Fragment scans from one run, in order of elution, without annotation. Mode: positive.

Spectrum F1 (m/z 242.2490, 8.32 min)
115.055:122
116.063:168
125.016:29
133.087:41
151.030:121
153.031:50
168.058:1000
169.060:128
170.054:279

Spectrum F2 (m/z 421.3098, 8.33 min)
88.039:82
98.985:153
126.022:120
155.011:460
184.074:147
405.329:311
418.389:437
419.398:433
421.310:1000

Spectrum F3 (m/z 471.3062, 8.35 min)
396.274:25
425.301:1000
426.303:315
427.303:85
471.306:427

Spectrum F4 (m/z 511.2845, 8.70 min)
142.939:1000
144.942:29
147.117:21
168.057:118
169.028:48
170.054:36
397.367:35
489.399:21
490.393:62
491.390:23
508.402:126
509.404:70
509.478:28

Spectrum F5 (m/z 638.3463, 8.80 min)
150.038:46
178.033:1000
179.036:110
180.029:32
310.091:20
328.101:48
337.268:370
338.271:77
462.298:25
488.277:195
489.281:65
490.276:31
638.345:867

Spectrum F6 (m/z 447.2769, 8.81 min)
135.118:126
139.075:144
145.103:113
157.103:308
159.118:179
184.073:98
365.320:1000
366.323:314
445.368:132
445.415:979

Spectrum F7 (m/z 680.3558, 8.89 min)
150.038:27
178.033:882
179.036:99
180.030:39
310.090:291
311.094:56
337.269:175
338.272:44
370.113:66
488.278:90
489.280:38
620.334:65
621.339:31
680.356:1000

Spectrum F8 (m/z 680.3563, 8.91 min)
137.060:25
150.038:39
178.033:1000
179.036:112
180.030:45
310.091:314
311.095:65
337.268:186
338.272:37
370.112:50
488.278:95
489.281:29
620.335:55
621.341:26
680.356:772

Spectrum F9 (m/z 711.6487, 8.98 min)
95.086:57
97.066:33
137.133:49
178.032:636
179.037:347
180.029:329
181.029:82
184.074:281
254.251:33
299.257:46
310.091:220
311.094:156
311.259:42
312.091:117
361.278:43
363.284:102
364.284:141
365.281:121
367.318:160
372.116:68
515.292:41
516.291:147
523.471:239
524.479:84
525.475:60
549.486:45
567.497:62
567.545:33
568.534:93
573.488:54
574.491:59
648.356:48
649.348:37
708.373:1000
709.377:527
709.461:45

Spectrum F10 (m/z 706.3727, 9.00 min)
137.061:18
150.037:35
178.033:836
179.036:84
180.029:32
184.074:115
310.091:276
311.094:55
363.284:163
364.287:45
370.112:69
514.294:83
515.296:37
646.350:65
647.354:27
664.360:17
706.372:1000

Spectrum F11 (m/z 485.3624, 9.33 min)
123.116:9
148.049:8
191.183:7
283.273:8
351.285:10
377.299:7
399.351:8
482.367:9
483.280:7
483.346:16
485.362:1000

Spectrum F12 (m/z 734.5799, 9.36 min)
107.086:28
109.102:31
120.967:91
164.010:172
184.074:1000
185.078:56
264.271:61
265.263:38
280.265:28
282.280:120
283.282:56
300.293:107
301.295:29
313.275:72
337.275:43
338.278:45
339.286:32
536.507:62
537.512:30
547.475:33
549.492:86
550.488:46
554.518:219
555.518:63
572.525:81
575.504:188
576.517:60
591.501:102
592.521:38
593.516:60
594.517:33
597.488:162
598.491:45
695.466:86
731.469:53
732.550:86

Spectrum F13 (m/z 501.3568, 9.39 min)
123.043:101
246.105:87
319.155:127
375.210:630
375.291:614
376.214:137
376.292:162
455.348:355
456.354:94
498.435:112
499.372:123
501.355:1000

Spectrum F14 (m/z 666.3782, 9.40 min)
150.037:36
178.033:886
179.036:88
180.030:35
328.102:44
365.300:309
366.304:79
367.301:20
490.330:22
516.309:175
517.314:67
518.310:23
666.378:1000

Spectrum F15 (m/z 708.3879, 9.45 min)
137.061:20
150.037:24
178.033:758
179.036:89
180.029:32
184.074:111
310.091:259
311.095:53
312.093:18
365.300:153
366.302:39
370.113:67
516.309:82
517.311:24
648.367:59
649.369:29
708.388:1000

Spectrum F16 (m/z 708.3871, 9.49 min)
125.001:34
137.060:26
150.039:23
178.033:542
179.035:57
180.029:37
184.074:1000
185.077:111
186.079:36
310.092:144
311.096:36
365.299:70
366.306:30
370.113:35
371.117:20
516.306:52
523.472:61
524.478:20
564.544:68
566.551:23
572.508:30
648.372:40
705.594:45
708.389:543

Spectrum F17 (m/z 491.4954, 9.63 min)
109.102:16
127.111:41
253.263:7
254.265:6
291.278:6
327.254:101
328.258:31
349.236:25
489.355:6
489.398:9
489.515:27
491.495:1000

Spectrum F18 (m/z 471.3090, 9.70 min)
114.037:87
134.010:154
140.052:56
172.080:67
174.059:650
175.062:58
176.055:20
200.075:1000
201.077:159
202.072:51
234.063:69
293.299:43
298.260:45
308.241:213
309.244:70
471.309:260

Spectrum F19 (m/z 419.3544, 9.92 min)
108.043:25
125.061:57
141.057:35
145.102:36
146.983:87
153.055:1000
154.059:84
184.075:60
321.143:96
419.349:122

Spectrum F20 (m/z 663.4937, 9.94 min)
115.087:8
123.117:7
128.033:39
151.086:6
184.074:125
211.035:6
264.270:6
307.268:5
309.280:10
311.292:12
334.237:22
348.250:13
403.251:7
405.276:12
406.277:8
417.301:6
421.268:70
422.277:17
435.285:63
436.288:22
519.441:14
521.456:26
522.468:19
523.465:10
524.473:6
530.457:10
558.455:11
576.461:153
577.467:48
601.489:5
645.481:38
646.487:18
660.528:16
660.580:11
661.529:31
663.494:1000

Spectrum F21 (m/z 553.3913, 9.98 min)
250.255:99
251.257:25
254.248:22
256.266:27
262.254:275
263.258:73
264.268:62
266.284:47
268.265:52
268.299:40
270.279:28
280.264:66
282.281:105
283.283:29
284.296:112
286.274:29
296.295:47
298.343:40
299.260:24
300.292:89
313.181:369
313.275:26
314.186:67
315.176:22
506.497:26
520.508:92
534.519:27
536.499:33
538.521:46
550.502:55
550.536:78
550.631:1000
551.356:28
551.533:45
551.633:513
553.390:203

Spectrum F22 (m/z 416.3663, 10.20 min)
95.085:22
108.046:29
122.073:38
123.081:24
135.080:37
138.066:35
146.984:22
149.098:34
150.069:277
151.076:1000
152.079:96
153.056:22
177.092:60
178.034:26
184.072:24
191.108:205
192.112:74
414.334:24
416.365:242

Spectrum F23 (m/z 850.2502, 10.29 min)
73.046:35
147.065:35
149.045:62
167.058:53
223.064:205
224.064:53
225.044:59
239.096:43
266.999:67
281.053:159
282.053:43
285.010:162
286.011:47
297.084:84
299.064:254
300.063:82
301.061:60
341.019:119
342.021:38
355.071:1000
356.071:325
357.069:218
358.069:46
359.030:287
360.028:94
361.031:59
371.102:344
372.104:121
373.095:80
415.037:46
429.090:221
430.089:97
431.088:48
445.121:116
446.123:39
549.491:33

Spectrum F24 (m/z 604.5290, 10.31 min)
97.102:6
123.119:5
124.008:6
125.096:20
135.118:7
227.201:30
250.257:7
264.275:6
266.280:5
278.288:25
283.290:5
292.264:22
293.209:16
313.280:6
319.314:6
321.242:14
325.215:7
325.271:5
334.244:16
339.289:5
348.256:6
352.253:9
366.264:15
555.521:11
556.534:7
586.561:19
587.495:19
587.567:9
588.500:12
588.594:6
589.519:19
590.529:5
601.528:162
602.424:6
602.535:76
604.529:1000

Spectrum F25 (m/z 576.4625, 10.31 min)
81.069:51
85.103:38
95.087:66
111.117:53
123.080:34
225.075:31
250.253:43
282.276:47
291.282:45
292.272:52
296.259:59
297.235:90
305.302:54
310.317:42
313.291:38
319.310:100
324.287:56
334.239:64
335.252:39
531.469:204
532.472:34
543.472:225
544.485:44
556.516:31
557.497:50
561.485:1000
562.487:299
573.449:104
573.492:82
573.536:114
573.572:138
574.430:37
574.493:74
574.552:99
574.583:86
576.461:817

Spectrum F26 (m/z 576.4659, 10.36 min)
81.070:28
95.085:22
135.117:21
225.093:42
265.253:27
297.238:79
327.230:27
334.235:65
335.242:22
531.472:367
532.474:85
543.472:305
544.477:59
561.482:979
562.487:261
573.516:22
573.569:30
574.509:23
576.465:1000

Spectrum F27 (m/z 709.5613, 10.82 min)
281.247:13
282.251:8
639.494:10
669.431:5
706.439:12
706.544:11
706.638:8
707.166:11
707.345:6
707.449:8
707.560:11
709.560:1000

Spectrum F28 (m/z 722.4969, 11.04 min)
495.269:65
551.330:63
607.392:52
608.397:23
663.453:48
685.437:1000
686.441:280

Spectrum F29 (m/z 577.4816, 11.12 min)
93.070:23
137.056:28
149.133:35
209.083:22
248.238:37
250.256:66
252.272:34
262.255:474
263.256:71
264.270:33
266.286:47
276.269:52
278.280:38
280.264:79
291.281:44
295.276:22
296.293:43
305.293:51
314.300:25
319.312:218
320.313:35
324.285:37
326.297:24
334.243:27
339.244:24
542.533:35
560.544:61
561.486:66
562.492:30
563.495:70
574.529:48
575.381:29
575.450:68
575.549:98
575.586:100
577.482:1000

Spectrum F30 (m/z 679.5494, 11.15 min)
252.270:6
264.269:10
282.278:11
300.292:8
311.259:5
312.267:6
313.271:6
495.275:22
496.270:5
521.449:7
537.481:7
543.437:9
551.333:16
552.333:8
607.392:17
615.499:27
616.494:13
620.436:5
663.455:8
666.639:15
676.521:12
676.586:15
677.436:5
677.482:13
677.584:21
679.549:1000

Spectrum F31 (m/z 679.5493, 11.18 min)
121.100:18
264.266:45
282.281:45
283.264:25
300.294:18
312.261:32
366.265:18
367.285:22
495.262:48
521.453:25
537.488:18
543.436:23
551.329:50
552.335:22
607.402:28
608.394:28
615.502:78
635.469:23
648.635:23
659.635:33
660.642:28
661.630:22
662.643:42
663.459:37
666.652:31
676.588:331
677.389:24
677.497:51
677.595:117
679.549:1000

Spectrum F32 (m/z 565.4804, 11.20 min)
83.086:15
95.085:13
97.104:21
236.235:13
264.270:90
265.273:28
266.279:19
267.270:14
268.264:51
280.266:16
282.281:109
282.317:568
283.283:26
283.320:97
284.295:33
299.301:15
300.292:13
300.327:39
301.297:21
308.296:24
310.311:31
311.317:14
313.254:12
326.304:12
331.271:22
532.551:69
533.549:22
548.541:17
550.557:155
551.558:40
562.537:20
563.377:17
563.471:33
563.540:19
565.482:1000

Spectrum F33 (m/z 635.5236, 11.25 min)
95.085:6
253.265:9
283.263:31
311.295:14
327.256:7
361.318:5
367.286:11
614.589:18
615.592:9
617.573:7
632.523:6
632.569:8
632.598:9
633.462:8
633.568:12
633.601:13
635.524:1000

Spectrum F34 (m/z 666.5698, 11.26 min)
95.090:67
109.100:74
135.117:55
146.080:54
164.091:50
221.227:44
239.238:110
265.253:68
269.246:66
270.249:41
283.260:145
309.288:44
311.295:176
312.302:46
313.272:98
314.277:42
339.288:132
341.277:120
367.275:54
384.312:83
385.312:42
410.329:100
495.273:108
522.462:134
523.461:80
551.326:58
577.519:1000
578.524:421
579.531:70
648.554:71
649.557:55
663.469:51
663.544:344
663.610:191
664.471:63
664.556:76

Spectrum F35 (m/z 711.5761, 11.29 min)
283.266:263
284.266:159
370.311:155
422.364:151
437.352:273
455.405:167
587.492:189
641.511:1000
642.523:421
708.512:173
708.557:403
709.158:199

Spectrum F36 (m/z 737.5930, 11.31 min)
81.069:7
283.266:12
309.276:9
310.276:9
670.616:18
735.492:9
737.592:1000

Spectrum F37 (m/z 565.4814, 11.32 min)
82.064:31
107.086:26
237.248:27
250.253:50
252.270:149
254.286:40
264.270:1000
265.274:153
266.288:54
267.273:31
268.273:35
278.285:103
279.285:25
280.262:26
280.998:26
281.298:31
282.281:351
283.286:51
284.294:40
285.299:26
292.273:27
296.297:24
299.319:28
300.290:55
310.315:53
311.307:36
312.325:41
548.548:77
561.532:24
562.517:55
562.585:41
563.371:82
563.502:38
565.479:618

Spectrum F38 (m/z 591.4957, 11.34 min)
208.043:24
220.045:11
252.271:10
264.268:19
265.269:8
278.289:15
280.307:8
282.283:14
291.159:11
292.304:9
296.291:11
305.298:30
306.290:10
310.309:19
334.332:7
354.322:9
472.323:18
545.492:18
547.474:8
557.489:24
558.498:13
575.499:49
576.497:14
588.550:36
589.385:54
589.426:32
589.494:26
589.533:26
589.569:21
589.608:18
591.498:1000

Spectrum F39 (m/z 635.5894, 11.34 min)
80.949:19
109.101:27
121.100:17
137.095:16
237.114:16
253.265:45
254.261:15
264.271:28
265.269:31
270.280:15
277.261:41
282.280:16
283.264:232
284.293:24
293.260:29
311.297:130
312.298:25
339.292:18
345.327:25
349.326:37
361.324:38
367.283:44
379.210:18
413.386:16
497.478:15
499.462:30
549.516:17
577.486:16
614.591:114
615.597:44
618.617:29
632.548:69
633.457:40
633.521:21
633.607:66
635.587:1000

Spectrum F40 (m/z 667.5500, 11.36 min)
95.085:10
97.102:11
109.100:16
135.118:17
146.083:12
149.132:13
164.092:9
239.237:26
264.270:10
265.255:17
266.256:12
282.277:9
283.264:21
284.269:11
309.282:12
311.296:55
312.299:12
313.274:37
314.281:10
339.293:34
341.271:48
342.274:12
367.287:38
375.286:9
384.313:22
410.331:27
411.334:11
577.519:246
578.523:93
579.531:21
603.499:12
648.555:28
649.565:18
664.608:13
665.511:9
667.548:1000

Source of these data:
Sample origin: Homo sapiens
MS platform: maXis
Time: time point 1
Extract: methanol
Material: saliva
Treatment: before tooth brushing
Title: SEED - Saliva Metabolomics
